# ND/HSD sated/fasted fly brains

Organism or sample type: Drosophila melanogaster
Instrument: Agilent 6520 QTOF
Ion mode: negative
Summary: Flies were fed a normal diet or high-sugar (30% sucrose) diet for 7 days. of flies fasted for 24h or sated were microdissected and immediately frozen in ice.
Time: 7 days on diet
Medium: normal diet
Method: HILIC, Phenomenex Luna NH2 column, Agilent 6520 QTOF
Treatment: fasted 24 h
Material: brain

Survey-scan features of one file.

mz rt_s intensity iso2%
146.065 631 9.8e2 -
156.952 633 1.0e3 -
143.107 634 1.1e3 -
193.054 635 8.2e2 -
203.020 635 6.9e2 -
183.016 636 1.1e3 -
118.051 638 8.7e2 -
127.051 639 1.5e3 -
313.111 639 8.0e2 -
249.037 640 1.1e3 -
310.900 642 7.8e2 -
254.958 644 8.2e2 -
173.959 645 1.1e3 -
233.045 645 8.3e2 -
992.504 646 8.9e2 -
288.908 647 1.1e3 -
292.891 648 1.3e3 -
270.881 648 8.1e2 -
171.139 648 8.0e2 -
993.008 649 6.6e2 -
210.922 650 1.5e3 -
204.914 650 8.5e2 -
122.967 650 8.4e2 -
138.941 651 8.9e2 -
233.922 651 8.7e2 -
177.040 651 7.1e2 -
285.099 652 1.0e3 -
325.019 652 7.4e2 -
254.905 652 6.9e2 -
978.496 654 7.6e2 -
234.920 655 7.7e2 -
310.897 656 7.7e2 -
171.138 657 8.8e2 -
210.918 659 7.9e2 -
983.998 662 1.1e3 -
1002.921 662 1.1e3 -
134.971 662 9.4e2 -
204.912 663 1.2e3 -
336.906 664 7.9e2 -
156.953 665 1.5e3 -
98.952 665 1.1e3 -
174.950 665 8.7e2 -
254.903 665 6.6e2 -
194.939 666 2.4e3 -
122.967 666 2.1e3 -
176.928 666 1.2e3 -
138.943 666 1.1e3 -
310.879 666 9.8e2 -
416.839 667 7.4e2 -
198.965 668 2.2e3 -
228.931 668 2.0e3 -
276.944 668 1.3e3 -
288.893 668 6.6e2 -
400.868 669 1.8e3 -
334.896 669 1.6e3 -
276.941 669 9.6e2 -
193.053 669 6.9e2 -
456.836 669 6.7e2 -
352.861 671 2.3e3 -
310.931 671 1.3e3 -
230.922 671 9.7e2 -
270.939 672 2.0e3 -
392.856 672 1.1e3 -
410.823 672 1.0e3 -
458.827 672 9.0e2 -
434.859 672 7.4e2 -
506.829 672 6.6e2 -
257.045 673 7.2e2 -
434.947 674 1.7e3 -
262.931 674 1.7e3 -
304.857 674 1.3e3 -
306.853 674 1.2e3 -
94.981 674 9.5e2 -
344.850 674 8.9e2 -
127.000 674 7.7e2 -
450.821 674 7.3e2 -
270.985 676 1.9e3 -
410.942 676 1.5e3 -
276.986 676 1.2e3 -
410.860 676 1.1e3 -
264.968 676 8.6e2 -
246.897 677 2.0e3 -
328.898 677 1.8e3 -
143.022 677 8.8e2 -
248.896 677 7.8e2 -
412.816 677 7.7e2 -
152.979 678 2.3e3 -
344.976 678 2.1e3 -
304.899 678 1.6e3 -
880.022 678 1.5e3 -
255.276 678 1.5e3 -
157.163 678 1.4e3 -
200.932 678 1.3e3 -
1000.926 678 1.2e3 -
320.934 678 1.0e3 -
358.985 678 8.7e2 -
136.978 678 8.6e2 -
171.180 678 7.6e2 -
404.848 678 7.1e2 -
344.934 679 2.6e3 -
450.977 679 2.6e3 -
340.988 679 1.6e3 -
224.932 679 1.0e3 -
444.815 679 9.5e2 -
404.804 679 7.9e2 -
288.904 679 7.5e2 -
508.935 680 2.2e3 -
176.043 680 2.0e3 -
198.890 680 1.9e3 -
306.936 680 1.8e3 -
492.901 680 1.4e3 -
362.815 680 1.3e3 -
420.776 680 1.1e3 -
364.813 680 1.0e3 -
183.005 680 1.0e3 -
346.928 680 1.0e3 -
99.006 680 1.0e3 -
386.857 680 9.8e2 -
598.952 680 8.4e2 -
468.778 680 8.1e2 -
446.810 680 7.6e2 -
492.941 681 1.5e3 -
468.895 681 1.1e3 -
380.971 681 1.1e3 -
423.029 681 9.5e2 -
258.091 681 8.2e2 -
292.933 681 8.1e2 -
426.976 682 2.3e3 -
533.015 682 1.6e3 -
484.932 682 1.6e3 -
486.929 682 1.2e3 -
657.019 682 1.0e3 -
208.977 682 9.0e2 -
183.047 682 8.6e2 -
380.889 682 6.8e2 -
484.974 683 1.9e3 -
296.925 683 1.9e3 -
509.016 683 1.8e3 -
306.025 683 1.4e3 -
462.845 683 9.8e2 -
526.939 684 2.2e3 -
198.935 684 2.1e3 -
176.087 684 1.8e3 -
341.029 684 1.4e3 -
405.011 684 1.2e3 -
238.930 684 1.2e3 -
615.010 684 1.1e3 -
574.938 684 9.3e2 -
330.029 684 8.4e2 -
444.862 684 7.2e2 -
494.025 684 6.9e2 -
509.050 686 1.9e3 -
485.013 686 1.9e3 -
470.980 686 1.6e3 -
402.932 686 1.5e3 -
608.932 686 1.3e3 -
590.971 686 1.3e3 -
567.013 686 9.6e2 -
578.715 686 8.4e2 -
322.931 686 7.6e2 -
522.758 686 7.6e2 -
575.023 687 2.2e3 -
378.973 687 1.5e3 -
632.973 687 1.3e3 -
566.931 687 1.2e3 -
127.042 687 1.2e3 -
460.887 687 1.0e3 -
239.010 687 9.9e2 -
362.858 687 8.7e2 -
364.023 687 7.6e2 -
510.969 687 7.4e2 -
520.915 687 6.6e2 -
480.766 688 1.3e3 -
520.841 688 1.1e3 -
487.010 688 7.8e2 -
157.165 690 1.2e3 -
446.852 690 9.3e2 -
470.068 690 7.4e2 -
600.837 690 6.6e2 -
175.042 691 2.3e3 -
526.902 691 2.3e3 -
509.017 691 1.8e3 -
574.989 691 1.7e3 -
422.938 691 1.7e3 -
446.895 691 1.6e3 -
282.890 691 1.5e3 -
380.927 691 1.3e3 -
404.971 691 1.2e3 -
470.941 691 1.2e3 -
398.808 691 1.1e3 -
666.858 691 8.9e2 -
602.805 691 8.0e2 -
551.061 692 2.4e3 -
283.018 692 1.7e3 -
420.896 692 1.4e3 -
478.771 692 1.1e3 -
364.853 692 8.0e2 -
482.845 692 7.7e2 -
298.885 692 7.6e2 -
416.797 692 7.4e2 -
542.964 692 7.4e2 -
702.785 692 7.4e2 -
420.937 693 2.4e3 -
181.007 693 2.4e3 -
444.901 693 2.4e3 -
316.805 693 2.4e3 -
364.892 693 2.2e3 -
502.857 693 2.0e3 -
212.019 693 1.9e3 -
200.887 693 1.8e3 -
806.989 693 1.8e3 -
374.764 693 1.7e3 -
504.852 693 1.6e3 -
420.851 693 1.6e3 -
504.935 693 1.5e3 -
318.801 693 1.5e3 -
528.898 693 1.5e3 -
472.716 693 1.5e3 -
322.967 693 1.4e3 -
388.938 693 1.4e3 -
460.928 693 1.4e3 -
340.850 693 1.4e3 -
372.767 693 1.3e3 -
414.758 693 1.3e3 -
536.691 693 1.2e3 -
480.807 693 1.2e3 -
644.812 693 1.0e3 -
404.885 693 9.5e2 -
638.629 693 9.4e2 -
494.677 693 9.3e2 -
470.720 693 9.0e2 -
496.835 693 8.9e2 -
714.580 693 8.7e2 -
666.934 693 8.0e2 -
691.976 693 7.0e2 -
528.808 693 6.9e2 -
596.800 693 6.9e2 -
340.981 694 2.5e3 -
296.969 694 2.3e3 -
338.896 694 2.1e3 -
298.967 694 2.0e3 -
502.893 694 1.9e3 -
446.936 694 1.8e3 -
504.889 694 1.8e3 -
396.934 694 1.8e3 -
306.980 694 1.7e3 -
472.755 694 1.6e3 -
274.923 694 1.6e3 -
456.806 694 1.5e3 -
540.714 694 1.4e3 -
584.973 694 1.4e3 -
590.670 694 1.4e3 -
478.849 694 1.4e3 -
504.982 694 1.4e3 -
480.761 694 1.4e3 -
454.889 694 1.0e3 -
296.887 694 9.7e2 -
529.014 694 9.2e2 -
412.798 694 8.6e2 -
496.799 694 8.0e2 -
818.529 694 7.0e2 -
199.017 695 2.5e3 -
502.974 695 2.3e3 -
212.064 695 1.9e3 -
260.888 695 1.5e3 -
200.932 695 1.4e3 -
474.754 695 1.3e3 -
562.841 695 1.1e3 -
143.063 695 1.0e3 -
520.761 695 8.6e2 -
436.845 695 7.5e2 -
520.923 695 7.5e2 -
198.890 696 2.1e3 -
492.681 696 1.8e3 -
502.938 696 1.7e3 -
434.720 696 1.7e3 -
274.878 696 1.7e3 -
422.851 696 1.5e3 -
532.672 696 1.3e3 -
260.844 696 1.1e3 -
143.019 696 1.0e3 -
200.970 696 8.1e2 -
224.933 696 8.0e2 -
238.965 696 7.8e2 -
416.755 696 7.6e2 -
530.675 697 1.5e3 -
306.936 697 1.4e3 -
207.068 697 1.3e3 -
588.640 697 1.3e3 -
478.812 697 1.3e3 -
590.637 697 1.2e3 -
456.767 697 1.1e3 -
474.715 697 1.1e3 -
340.893 698 1.9e3 -
422.977 698 1.8e3 -
532.710 698 1.5e3 -
323.012 698 1.5e3 -
318.846 698 1.4e3 -
480.847 698 1.4e3 -
354.926 698 1.2e3 -
562.932 698 1.1e3 -
398.850 698 1.1e3 -
396.851 698 1.0e3 -
706.582 698 1.0e3 -
620.796 698 9.7e2 -
534.713 698 9.2e2 -
364.026 698 8.4e2 -
470.758 698 8.4e2 -
540.794 698 7.7e2 -
454.810 698 7.5e2 -
712.594 698 7.4e2 -
550.639 699 2.3e3 -
378.928 699 1.8e3 -
298.922 699 1.6e3 -
478.896 699 1.3e3 -
438.881 699 1.1e3 -
306.024 699 1.0e3 -
143.105 699 8.4e2 -
954.351 699 6.8e2 -
314.853 700 2.2e3 -
252.875 700 1.9e3 -
256.975 700 1.9e3 -
434.760 700 1.7e3 -
610.626 700 1.6e3 -
784.495 700 1.6e3 -
398.933 700 1.4e3 -
380.968 700 1.3e3 -
782.497 700 1.3e3 -
376.803 700 1.3e3 -
438.923 700 1.2e3 -
494.716 700 1.1e3 -
668.580 700 1.1e3 -
536.886 700 9.8e2 -
432.837 700 8.7e2 -
514.842 700 8.1e2 -
472.832 700 7.8e2 -
554.749 700 7.5e2 -
492.789 700 7.5e2 -
548.675 701 2.5e3 -
432.764 701 2.0e3 -
374.807 701 1.8e3 -
378.971 701 1.7e3 -
552.673 701 1.5e3 -
274.921 701 1.5e3 -
588.667 701 1.3e3 -
282.936 701 1.3e3 -
290.891 701 1.2e3 -
514.762 701 1.2e3 -
538.888 701 1.1e3 -
456.888 701 1.0e3 -
239.012 701 8.7e2 -
436.757 701 7.8e2 -
660.579 701 7.3e2 -
314.809 702 2.4e3 -
314.889 702 2.0e3 -
432.723 702 1.8e3 -
544.625 702 1.6e3 -
396.894 702 1.5e3 -
96.921 702 1.1e3 -
374.842 702 9.4e2 -
448.750 702 7.8e2 -
606.632 703 1.9e3 -
272.925 703 1.9e3 -
776.474 703 1.6e3 -
590.656 703 1.4e3 -
664.583 703 9.6e2 -
414.876 703 8.1e2 -
248.881 704 2.4e3 -
316.934 704 2.2e3 -
424.750 704 1.7e3 -
722.995 704 1.5e3 -
780.487 704 1.1e3 -
428.747 704 1.0e3 -
372.888 704 8.4e2 -
586.672 704 8.1e2 -
536.722 704 6.7e2 -
1032.258 705 8.6e2 -
998.298 705 7.8e2 -
542.660 706 2.4e3 -
484.705 706 1.7e3 -
448.709 706 1.4e3 -
604.619 706 1.2e3 -
372.810 706 1.1e3 -
490.795 706 9.4e2 -
1024.272 706 8.9e2 -
709.498 706 8.9e2 -
234.929 706 8.8e2 -
883.363 706 8.4e2 -
706.016 707 2.4e3 -
492.718 707 2.2e3 -
292.889 707 2.0e3 -
540.673 707 1.7e3 -
774.473 707 1.3e3 -
788.458 707 1.2e3 -
602.615 707 1.1e3 -
612.621 707 1.1e3 -
648.593 707 1.0e3 -
786.497 707 8.4e2 -
602.252 707 8.2e2 -
662.579 707 7.8e2 -
